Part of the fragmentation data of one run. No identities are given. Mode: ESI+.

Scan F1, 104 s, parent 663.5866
495.2383 17
496.1682 31
497.2026 10
551.2866 100
552.2043 31
607.2991 96
607.5634 13
608.3212 26
615.7411 13
643.9908 10

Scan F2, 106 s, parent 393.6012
149.0034 25
249.0432 21
267.1501 66
268.1392 100
269.0863 23
279.9814 22
335.0993 31
376.9293 24
377.2356 30
380.9602 27

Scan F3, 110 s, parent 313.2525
205.8668 27
211.1495 34
227.0690 46
228.1831 32
253.1121 37
253.9242 32
256.0005 60
267.1630 100
284.0761 32
295.0930 41

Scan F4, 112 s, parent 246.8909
120.1623 39
173.0555 19
175.0365 21
183.1658 20
199.0518 19
201.0514 68
217.0829 31
219.0550 31
227.0888 42
229.0089 100

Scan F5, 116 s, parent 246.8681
120.0750 65
143.1353 30
159.0216 31
183.1758 30
189.0885 46
199.1282 61
201.0860 100
217.0684 48
219.0930 47
227.0627 83

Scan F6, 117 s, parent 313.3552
109.0451 90
227.1717 54
234.0216 42
238.8104 37
253.1183 47
254.1150 41
267.1587 100
277.2092 88
295.2441 82
297.2227 61

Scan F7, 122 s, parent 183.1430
123.1469 33
125.0846 18
141.9322 98
157.9205 8
159.8913 7
161.0532 24
163.0682 100
164.0522 10

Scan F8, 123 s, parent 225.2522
147.1022 36
165.0551 88
181.0530 31
182.1101 95
196.0533 56
206.9893 100
208.0218 56
209.9280 55
210.9902 58
211.9942 30

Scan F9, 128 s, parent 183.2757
109.1147 35
133.0221 27
139.9866 6
141.8965 39
145.1156 23
146.0789 100
156.0833 18
159.9594 32
163.9594 53

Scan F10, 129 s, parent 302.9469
203.0411 27
223.2023 39
223.9906 27
247.0973 25
267.1781 28
271.1058 28
280.7493 60
282.9891 42
284.1458 100
284.9959 35

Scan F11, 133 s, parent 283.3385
133.0902 25
171.1595 13
177.0801 27
195.2340 15
226.2481 11
247.1330 49
248.1908 19
256.1743 13
264.7433 11
265.1915 100

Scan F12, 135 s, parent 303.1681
129.0529 36
179.0426 15
256.1791 17
261.1682 13
280.7473 86
281.3045 32
283.0415 19
284.0600 19
285.0988 100
286.0443 22

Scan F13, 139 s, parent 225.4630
100.0782 100
115.0531 29
164.9945 96
169.2089 60
170.1155 51
181.9757 99
205.0249 74
205.8580 48
206.1206 50
208.2459 60

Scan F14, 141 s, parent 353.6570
124.0531 41
137.1781 38
164.9677 56
306.0846 57
333.1468 45
334.1456 100
334.9995 78
336.0672 62
337.2316 38
349.7102 41

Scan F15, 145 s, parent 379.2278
156.9822 98
185.0391 82
197.0144 50
251.1400 49
253.1275 61
267.1371 58
269.0263 56
335.0748 63
353.1498 93
361.0874 100

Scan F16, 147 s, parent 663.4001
286.9080 12
495.2379 24
496.2437 30
551.2393 92
552.1729 20
607.2932 100
608.0236 21
608.3038 16
625.8260 17
643.8673 12

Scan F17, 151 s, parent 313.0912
109.1287 75
119.0598 48
121.0602 53
145.0706 56
151.0042 100
183.1075 50
267.2155 82
269.1614 50
293.0304 44
295.1213 61

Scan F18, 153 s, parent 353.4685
174.8033 23
255.1155 24
265.8742 26
306.9916 23
307.9440 47
321.0555 38
334.0901 100
335.0717 32
336.0531 32
342.0219 31

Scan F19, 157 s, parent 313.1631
101.1119 76
209.1101 57
234.9596 73
253.1389 58
257.2105 70
267.1730 100
277.0748 57
295.1687 92
296.2813 83
299.8345 62

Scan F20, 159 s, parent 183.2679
111.0516 34
120.9481 100
122.0489 16
123.0534 69
125.0214 74
145.0211 19
163.1166 44
163.9365 87
165.0262 37

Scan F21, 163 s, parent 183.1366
123.0955 58
137.1156 47
141.9905 75
163.1764 14
164.0000 100
165.0273 89
165.1721 20

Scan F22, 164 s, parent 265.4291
105.0900 34
107.0968 47
121.0572 27
141.0757 81
159.1327 50
173.0972 30
187.0624 30
201.0855 49
229.0626 100
247.1392 69

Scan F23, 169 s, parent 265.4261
105.0716 45
107.1463 24
109.1145 21
140.9974 65
159.0822 39
173.1313 36
188.0938 21
201.1303 70
229.1035 100
247.0642 94

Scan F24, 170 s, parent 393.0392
149.0081 100
149.9906 23
166.9856 30
199.0375 33
259.9120 26
268.1312 55
269.2097 53
279.1263 39
291.0759 30
335.2767 28

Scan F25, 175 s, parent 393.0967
149.0150 100
267.1650 44
268.1204 54
278.9234 29
280.0363 29
284.1484 27
366.0569 28
374.9969 28
375.3593 50
377.1307 49

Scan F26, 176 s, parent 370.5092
129.0406 83
240.8347 61
247.9910 60
257.1588 78
267.1076 60
288.2094 61
333.9867 63
348.1191 100
352.9648 100
354.9688 64

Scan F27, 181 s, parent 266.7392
149.1267 16
159.1066 14
175.1184 40
193.0265 32
201.0807 28
203.0629 15
229.1366 21
231.1472 15
247.1150 100
249.0790 76

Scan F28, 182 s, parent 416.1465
154.0809 14
172.0786 8
228.0473 34
245.1305 100
246.0536 8
254.0231 6
387.1619 10
397.1399 17
398.1355 15
399.1822 7

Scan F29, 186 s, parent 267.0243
123.1622 26
155.0755 25
159.0655 30
175.1053 51
193.1038 57
201.1157 25
219.0814 31
247.0447 98
248.1120 27
249.1212 100

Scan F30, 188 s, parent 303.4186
110.1136 20
244.0530 30
248.0572 18
266.7847 22
267.0833 26
280.7625 74
282.0827 23
283.0451 43
284.0547 100
285.0626 60

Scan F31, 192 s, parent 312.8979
103.0818 30
145.0778 63
177.0100 100
188.0171 72
227.2005 27
249.2701 40
253.0864 29
267.1422 46
292.7006 27
295.0696 56

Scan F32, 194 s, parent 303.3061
222.0680 17
257.0160 13
276.1160 26
280.7635 73
283.1198 15
283.9482 36
285.0548 100
285.3015 13
286.0490 30
296.8032 14

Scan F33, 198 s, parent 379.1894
136.0329 39
209.1057 18
268.0956 100
272.1158 20
337.0412 25
338.1018 18
360.0391 33
361.1007 46
362.2124 16
363.9233 26

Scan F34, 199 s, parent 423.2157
157.1082 90
295.0746 59
340.2076 47
379.2060 59
383.4281 52
400.1163 55
400.8747 47
403.1693 63
404.2190 48
405.2406 100

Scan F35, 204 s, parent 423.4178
377.9674 81
379.1184 72
381.9242 74
400.3588 65
401.1875 60
403.4792 81
404.0834 86
405.0168 74
406.1373 86
407.1190 100

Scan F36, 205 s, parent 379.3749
123.0757 41
196.0531 48
293.1627 43
293.8971 40
330.1941 60
356.9282 39
359.8692 50
361.2541 100
361.9699 87
363.2437 49

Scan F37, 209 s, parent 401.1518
133.1136 100
145.0416 60
189.0235 43
251.0565 29
313.1470 49
328.9251 32
357.1683 67
372.0865 29
377.0245 33
383.1057 60

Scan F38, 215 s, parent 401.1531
133.0966 100
145.0406 65
177.0042 42
207.0558 34
251.0945 47
295.1181 30
313.1665 53
357.1792 50
365.0464 30
383.1385 39

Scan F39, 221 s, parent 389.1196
213.0358 10
271.0267 89
289.0023 30
291.0533 5
329.0617 27
351.1500 8
369.0862 5
370.1171 10
371.1441 100
372.1860 15

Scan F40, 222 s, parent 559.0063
289.0852 24
290.0275 7
291.1048 100
292.1074 15
293.1353 13
425.2420 6
504.1370 7
515.9641 6
541.0588 11
542.1248 6

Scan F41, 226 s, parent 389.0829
271.0391 13
329.0183 3
371.1751 100
372.1493 19

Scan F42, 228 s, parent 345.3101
169.0488 16
313.0968 100
314.0710 14
325.9717 4
327.1057 18

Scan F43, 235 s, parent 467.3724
321.2818 18
392.3379 17
402.9600 22
405.2093 22
423.2219 100
442.5219 20
447.2397 33
448.1519 22
449.2425 29
451.1028 48

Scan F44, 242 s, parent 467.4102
235.1405 36
287.0278 32
304.9645 35
317.0673 98
423.1249 100
425.0420 31
432.7397 50
433.0232 50
448.1758 39
451.0576 35

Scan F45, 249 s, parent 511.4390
285.1615 12
423.1201 41
449.2234 24
450.2047 19
455.9906 17
464.0279 14
467.2115 100
468.2148 15
479.0922 14
492.9311 14

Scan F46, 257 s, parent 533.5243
177.1333 41
189.0735 28
215.0671 51
221.1753 24
239.0120 28
283.1334 31
339.1769 33
427.2464 20
445.2083 100
489.1725 52

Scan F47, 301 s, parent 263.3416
109.1270 69
121.0173 26
123.0551 45
141.0150 26
199.0810 26
203.0260 35
217.0591 62
227.0366 71
243.0800 27
245.1152 100

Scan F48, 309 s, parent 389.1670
195.0395 48
195.9923 26
211.0813 21
271.0697 24
303.0885 20
310.9942 19
369.0573 23
370.0224 100
371.1408 44
372.2174 17

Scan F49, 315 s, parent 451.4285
184.9929 6
203.0163 26
271.0587 100
272.1212 16
289.1043 30
297.2267 6
327.0377 39
389.0840 20
421.0781 18
433.1087 49

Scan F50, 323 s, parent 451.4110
202.9660 21
271.1188 75
289.0254 18
327.0627 44
329.0563 21
332.0476 24
432.0987 19
433.1492 67
434.1156 30
435.1397 100

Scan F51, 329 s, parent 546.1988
414.0956 39
415.0883 16
498.0612 16
499.0645 3
510.0792 58
511.0822 16
527.1372 3
528.0734 100
529.0770 27
530.0657 4

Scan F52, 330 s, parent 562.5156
401.0634 3
508.0627 4
526.0944 24
527.1270 7
528.1285 5
544.0898 100
545.0535 29
546.0587 47

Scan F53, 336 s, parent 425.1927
184.9631 57
200.9870 21
215.0145 25
216.0145 94
216.9941 30
230.9702 100
232.0014 21
233.0344 14
393.0041 29
407.0248 50

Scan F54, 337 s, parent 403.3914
165.0006 15
193.0168 29
195.0442 76
209.0221 32
210.0242 76
211.0412 100
343.0981 46
344.0606 16
371.0470 65
385.0429 36

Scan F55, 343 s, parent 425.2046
184.9524 43
214.9710 22
215.9911 60
230.9628 100
232.0078 43
393.0016 47
405.1317 26
407.0109 39
408.0391 25
423.1641 21

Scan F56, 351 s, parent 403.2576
193.0384 18
195.0046 68
208.9667 27
210.0154 22
210.9951 56
343.0093 87
343.9627 27
353.0107 20
370.9957 100
385.0970 20

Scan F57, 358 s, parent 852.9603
398.3022 24
399.3797 6
560.3704 4
706.4294 100
707.3892 40
708.4219 16

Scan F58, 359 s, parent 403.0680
193.0027 26
195.0493 31
208.0369 19
209.0014 82
210.0018 100
210.9756 37
340.9901 20
343.0393 21
369.0133 42
371.0366 39

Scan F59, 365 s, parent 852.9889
398.3106 27
399.3190 8
507.0884 3
706.4294 100
707.3982 47
708.4288 11
832.1712 3

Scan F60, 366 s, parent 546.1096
355.0527 11
414.1001 46
415.1149 12
498.0490 15
510.0916 41
511.1029 15
526.1055 27
527.0978 22
528.0526 100
529.0643 27

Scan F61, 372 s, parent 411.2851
184.9961 16
214.9777 65
215.9995 29
216.9570 61
218.0071 25
378.9917 100
380.0177 16
380.9792 7
391.1580 9
392.0887 10

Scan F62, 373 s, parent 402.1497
165.1023 6
193.0175 14
195.0244 23
208.0294 26
208.9680 10
210.0199 100
211.0652 13
383.1377 5
384.0977 6
385.0795 10

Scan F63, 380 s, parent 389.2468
164.9940 35
193.0152 22
195.0290 60
196.9825 47
329.0239 62
330.0216 26
339.0344 8
356.9841 100
357.9868 12
371.0556 10

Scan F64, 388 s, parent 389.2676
165.0597 22
178.9839 12
193.0282 22
195.0520 55
196.9885 39
247.1235 14
329.0203 61
357.0221 100
358.0419 12
371.0432 24

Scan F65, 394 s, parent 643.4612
353.0829 16
354.1100 4
380.0908 18
382.1070 18
438.1215 4
498.1593 100
499.1153 24
525.1478 24
526.1201 8
583.1382 6

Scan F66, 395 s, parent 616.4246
353.0457 19
355.0994 24
380.0845 13
382.0646 6
471.1542 67
472.1342 14
473.1501 4
498.1140 100
499.1353 17
556.1875 6

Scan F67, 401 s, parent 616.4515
237.0633 5
353.0634 19
354.0834 5
355.0598 13
380.1041 6
471.1366 46
472.1566 7
498.1260 100
499.1176 17
556.1392 10

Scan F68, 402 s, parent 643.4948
380.0648 21
381.1738 8
382.1272 17
435.0979 14
498.1348 85
499.1207 24
525.1223 100
526.1464 25
583.1233 11
625.1351 8

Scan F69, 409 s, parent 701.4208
295.0716 16
322.0978 18
438.1366 21
440.1396 46
441.1037 8
467.1616 30
556.1688 100
557.1232 19
583.1345 69
584.1337 24

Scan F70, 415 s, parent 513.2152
387.1635 100
388.1075 24
389.1362 5
413.0037 5
477.1848 5
493.1954 26
494.1972 9
495.1316 15
496.1560 11
511.1911 23

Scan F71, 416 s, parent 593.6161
383.0105 32
387.0814 19
399.0046 85
400.0461 15
401.0604 62
535.0400 24
560.9948 43
562.0101 18
575.0504 11
577.1378 100

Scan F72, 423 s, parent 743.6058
337.0807 10
453.1392 17
454.1468 4
480.1530 6
482.1565 23
483.1520 3
598.1503 100
599.1395 30
600.1151 6
625.1181 11

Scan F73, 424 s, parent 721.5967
503.1923 4
576.1792 19
577.1940 4
603.1913 100
604.1249 32
605.1003 4
621.1662 14
693.2057 6
703.2435 5

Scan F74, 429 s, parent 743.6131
337.0867 8
453.1479 19
454.1445 5
480.1079 4
482.1542 16
598.1493 100
599.1619 32
600.1553 6
625.1362 11
626.1932 3

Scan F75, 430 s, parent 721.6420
576.1754 15
577.2056 4
603.1591 100
604.1290 27
605.1697 5
621.1538 10
693.2376 7
703.1468 3
704.2379 3

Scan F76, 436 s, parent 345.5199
145.1096 19
147.1107 13
287.1383 61
288.1215 14
291.1287 14
299.1632 14
309.1750 52
310.1404 15
327.1676 100
328.1901 17

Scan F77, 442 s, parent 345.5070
187.1735 11
251.0614 12
269.1134 11
281.1161 14
287.0936 61
291.1676 25
299.1320 19
309.1386 51
326.2557 15
327.1643 100

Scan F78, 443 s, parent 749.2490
356.0605 61
358.0372 31
444.0646 100
446.0750 39
460.0796 56
462.0474 27
504.0566 75
506.0891 39
520.0577 42
620.0465 33

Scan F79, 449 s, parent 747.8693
356.0637 94
358.0677 33
444.0779 100
445.0987 20
446.0485 38
460.0496 54
462.0430 25
504.0563 74
520.0787 38
620.0782 24

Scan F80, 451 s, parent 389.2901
195.0274 36
247.1068 39
329.0260 42
343.1061 24
357.0449 60
369.1481 28
370.1189 66
371.1671 100
372.1645 28
373.1392 52

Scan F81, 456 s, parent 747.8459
356.0824 85
358.0345 32
444.0492 100
445.0721 31
446.0677 28
460.0596 54
462.0564 29
504.0873 85
520.0583 41
620.0580 19

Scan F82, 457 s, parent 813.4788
410.0450 79
411.0298 30
425.0433 22
603.0205 28
619.0181 100
620.0187 33
621.0565 47
781.0228 56
782.0458 22
795.0840 20

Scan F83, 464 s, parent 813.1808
410.0118 76
411.0292 17
603.0261 18
619.0112 100
620.0266 27
621.0074 32
622.0195 13
779.0428 23
780.0715 11
781.0891 20

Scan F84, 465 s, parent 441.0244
309.1133 11
369.1476 11
403.2538 27
404.2301 10
405.1666 19
406.1934 10
421.2108 100
422.2365 37
423.2727 76
424.1909 14

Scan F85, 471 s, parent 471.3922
313.1385 8
341.1788 8
355.1274 8
401.1996 8
435.2058 36
436.1635 11
452.2159 11
453.2140 100
454.2267 34
455.1999 10

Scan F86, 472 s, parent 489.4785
329.1013 12
419.1611 16
435.2337 15
453.1867 38
454.1644 13
455.1777 8
470.1338 15
471.2533 100
472.2285 49
473.2177 15

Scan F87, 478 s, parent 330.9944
187.1232 9
189.1273 11
191.2139 11
253.1023 7
293.1465 13
295.1476 43
311.1506 32
312.1265 9
313.1575 100
314.1777 10

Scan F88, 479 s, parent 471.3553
269.1437 7
391.2305 7
417.1858 10
425.2378 7
435.1933 38
436.1776 23
452.2490 26
453.2119 100
454.2177 31
455.2305 13

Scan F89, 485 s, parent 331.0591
147.0762 10
187.1232 22
189.1494 20
252.9639 18
283.1999 16
293.1329 33
295.2002 18
311.1253 100
312.1717 31
313.1932 46

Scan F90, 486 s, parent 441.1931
279.1663 13
281.1793 13
283.0708 15
403.2187 20
405.2460 30
406.2402 12
421.1952 89
422.2301 34
423.2291 100
424.1923 25

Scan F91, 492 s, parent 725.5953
337.0908 9
453.1283 26
464.1512 8
482.1617 20
580.1489 39
581.1470 11
598.1681 100
599.1232 28
600.1676 7
607.1156 6

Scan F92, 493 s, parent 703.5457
558.1882 61
559.1878 16
576.2066 34
577.1402 10
585.1705 100
586.2096 26
603.1742 19
643.1595 12
675.2791 10
685.2469 35

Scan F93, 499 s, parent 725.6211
337.1141 7
453.1156 17
454.1651 5
482.1624 20
580.1443 31
581.2170 6
598.1714 100
599.1561 25
600.1345 6
697.2344 9

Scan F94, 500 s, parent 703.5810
398.1041 12
558.1740 74
559.1243 12
576.1810 48
585.2046 100
586.1315 23
603.2070 17
675.3041 17
685.2274 76
686.2645 20

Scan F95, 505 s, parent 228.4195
147.0836 15
154.0222 50
191.1109 14
208.1472 26
209.1453 100

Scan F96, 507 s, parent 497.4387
241.1140 4
371.1910 100
372.2035 22
373.2229 4
461.3150 5
462.2929 6
478.1722 16
479.2326 33
480.2198 18
481.2201 15

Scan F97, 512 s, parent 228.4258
125.0844 37
157.1152 32
158.2032 40
162.9592 37
181.1156 100
191.1009 88
193.0840 63
199.1471 55
209.0466 80
210.1369 38

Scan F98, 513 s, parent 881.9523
722.3867 12
740.4329 20
741.4161 12
768.3849 11
825.5628 15
835.5067 30
836.4922 15
853.5355 100
854.4564 39
863.4154 15

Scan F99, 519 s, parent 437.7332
281.1585 25
303.0855 100
304.0560 25
309.1878 13
333.1320 11
391.2532 17
401.1791 28
419.1791 87
420.2540 19
421.2643 39

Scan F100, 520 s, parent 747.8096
356.0673 84
358.1206 40
437.1737 33
444.0381 100
445.0748 22
460.0493 48
462.0249 22
504.0417 97
506.1004 40
520.0491 59

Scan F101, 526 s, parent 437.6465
229.0716 19
279.1718 15
281.1760 25
283.1561 29
303.0552 75
393.2353 20
403.2012 19
419.1639 46
420.2377 25
421.2449 100

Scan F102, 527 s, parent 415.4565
117.1167 5
119.0797 100
120.1535 9
127.0243 5
133.0737 16
246.9974 12
277.0819 18
279.0175 8
295.0854 29
397.1415 19

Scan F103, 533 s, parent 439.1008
283.1164 81
284.1222 23
285.1468 44
295.1558 24
311.1706 12
365.1923 14
393.2003 27
403.2066 34
421.2142 100
422.2361 21

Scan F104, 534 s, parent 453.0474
277.1283 47
295.1118 19
405.1855 45
415.1781 29
417.2184 24
423.2539 79
424.2263 27
433.1952 100
434.1529 18
435.1615 43

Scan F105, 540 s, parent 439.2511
283.1451 18
284.1588 10
285.0923 13
303.0596 29
393.2300 18
403.2048 16
419.2512 39
420.2130 13
421.2233 100
422.2618 26

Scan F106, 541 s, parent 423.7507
283.1028 34
353.2159 21
363.2471 21
377.2712 22
386.3833 33
387.2600 34
404.2355 37
405.2280 92
406.2026 19
407.2143 100

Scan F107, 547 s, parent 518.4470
184.0365 100
184.9936 6
500.2740 70
501.2371 20

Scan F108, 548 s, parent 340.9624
184.2136 6
185.2365 3
186.2195 92
187.1485 7
200.1945 100
201.1118 10
213.2705 4
270.1989 3
321.1754 12
322.3167 4

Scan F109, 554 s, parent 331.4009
189.1413 17
191.1456 14
221.0792 6
239.1530 5
253.1465 6
277.1557 7
295.1779 60
296.1930 12
313.1924 100
314.1716 24

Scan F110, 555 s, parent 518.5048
184.0632 26
500.2906 100
501.2386 34
502.3136 4

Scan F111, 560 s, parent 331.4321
189.1823 13
191.1335 8
221.0347 5
223.0800 4
267.1421 8
277.1559 8
295.1811 65
296.2164 15
313.1611 100
314.1906 16

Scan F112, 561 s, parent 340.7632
155.1225 100
186.2035 43
187.2157 4
200.1828 19
227.1496 4
318.0184 6
321.1230 13
322.9608 4
323.1772 7
334.1780 7

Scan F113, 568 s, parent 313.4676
187.1330 18
189.1177 24
239.1809 30
253.1135 17
267.1112 23
271.1569 18
277.1721 27
294.1917 43
295.1195 100
296.2221 21

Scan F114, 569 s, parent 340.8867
155.1245 100
156.1346 11
186.2022 58
187.2072 5

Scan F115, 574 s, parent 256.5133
130.1705 28
153.0846 19
157.0218 13
163.0218 23
171.0624 14
219.2009 26
219.9906 16
237.1476 100
237.7657 19
238.2263 15

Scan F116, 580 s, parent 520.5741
184.0275 100
184.9790 6
502.2665 74
503.2665 26
504.3519 5

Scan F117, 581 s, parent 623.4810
351.0601 15
369.1104 33
423.1911 100
441.1822 15
477.1859 51
478.1680 14
495.1889 61
551.1779 93
552.1350 17
569.1940 57

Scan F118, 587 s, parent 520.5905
184.0623 30
502.3218 100
503.2945 28
504.2791 4

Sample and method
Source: Fungi
Mass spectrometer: amaZon X
Preparation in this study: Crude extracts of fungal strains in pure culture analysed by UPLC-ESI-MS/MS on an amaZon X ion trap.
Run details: setting: root endosphere isolate; method: UPLC-ESI-MS/MS, amaZon X; material: crude extract of pure fungal culture
Project: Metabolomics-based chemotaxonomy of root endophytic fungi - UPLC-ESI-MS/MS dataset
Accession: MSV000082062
